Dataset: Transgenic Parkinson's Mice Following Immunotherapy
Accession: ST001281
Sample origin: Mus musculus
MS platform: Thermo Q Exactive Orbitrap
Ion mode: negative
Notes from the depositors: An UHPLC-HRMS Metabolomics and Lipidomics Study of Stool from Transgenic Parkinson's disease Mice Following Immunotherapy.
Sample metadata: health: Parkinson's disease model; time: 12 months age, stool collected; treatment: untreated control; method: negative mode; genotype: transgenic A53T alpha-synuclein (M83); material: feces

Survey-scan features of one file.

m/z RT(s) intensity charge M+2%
471.258 21 1.0e5 - -
285.207 21 9.3e4 - -
301.176 21 8.5e4 - -
473.274 21 8.2e4 - -
229.144 22 4.5e5 - -
449.255 22 3.2e5 1 -
456.294 22 2.2e5 - -
262.144 22 2.2e5 - -
453.319 22 2.0e5 - -
403.249 22 2.0e5 - -
349.202 22 1.7e5 - -
553.210 22 1.7e5 - -
371.244 22 1.4e5 - -
521.274 22 1.4e5 1 -
264.934 22 1.2e5 - -
445.242 22 1.2e5 - -
473.251 22 9.3e4 - -
565.274 22 8.7e4 - -
269.176 22 7.7e4 - -
331.249 22 1.4e6 1 -
327.217 22 3.4e5 1 -
475.173 22 1.2e5 - -
377.233 22 1.1e5 - -
537.237 22 9.5e4 - -
487.307 22 8.2e4 - -
211.134 22 7.9e4 - -
469.912 23 2.8e5 - -
226.978 23 9.5e6 1 1
356.105 23 1.3e6 1 -
343.893 23 6.7e5 1 -
265.877 23 3.2e5 - -
241.964 23 2.4e5 - -
292.896 23 2.2e5 - -
501.322 23 1.2e5 1 -
503.338 23 1.2e5 - -
267.874 23 1.0e5 - -
333.938 23 1.0e5 - -
357.264 23 9.1e4 - -
446.193 23 8.8e4 - -
359.280 23 8.1e4 - -
326.972 23 7.4e4 - -
221.082 23 7.6e5 1 -
212.979 23 8.5e4 - -
453.285 24 2.9e7 1 5
329.233 24 9.9e5 1 -
815.567 24 6.3e5 1 16
520.364 24 4.2e5 1 7
324.218 24 1.1e5 - -
407.280 24 9.9e6 1 4
451.270 24 7.6e6 1 -
493.317 24 1.0e5 1 -
499.306 24 9.0e4 - -
587.287 24 8.8e4 - -
253.144 24 8.5e4 - -
517.252 24 8.3e4 - -
405.264 24 3.3e6 1 -
813.552 24 2.9e5 1 -
420.250 24 2.3e5 - -
488.237 24 1.9e5 1 -
379.249 24 1.1e5 1 -
535.363 24 1.0e5 - -
547.263 24 1.0e5 1 -
335.186 24 9.1e4 - -
533.246 24 8.9e4 - -
491.338 24 8.1e4 1 -
519.257 25 2.0e5 1 -
531.268 25 1.5e5 1 -
307.191 25 8.9e4 1 -
313.238 25 7.5e5 1 -
535.263 25 2.0e5 1 -
549.279 26 2.5e5 1 -
487.342 26 1.2e5 - -
518.349 26 9.4e4 - -
293.176 26 5.8e5 1 -
315.253 26 2.6e5 1 -
388.257 26 1.1e5 - -
212.882 26 5.4e5 - -
536.883 26 2.7e5 - -
520.909 27 1.4e7 1 2
374.244 27 1.4e5 1 -
596.323 27 1.1e5 - -
447.311 27 1.0e5 - -
407.169 27 9.5e4 - -
536.337 27 9.1e4 - -
437.290 27 8.7e5 1 5
305.176 27 1.6e5 1 -
214.879 27 1.2e5 - -
433.259 27 1.2e5 - -
387.254 27 3.8e5 - -
331.191 27 8.8e4 - -
471.311 27 7.4e4 - -
391.285 28 1.3e6 1 4
210.884 28 7.2e5 - -
533.284 28 6.8e5 - -
435.275 28 4.9e5 1 -
479.868 28 1.2e5 - -
495.333 28 8.5e4 1 -
672.859 28 8.4e4 - -
519.269 28 4.6e5 1 -
311.223 28 2.9e5 1 -
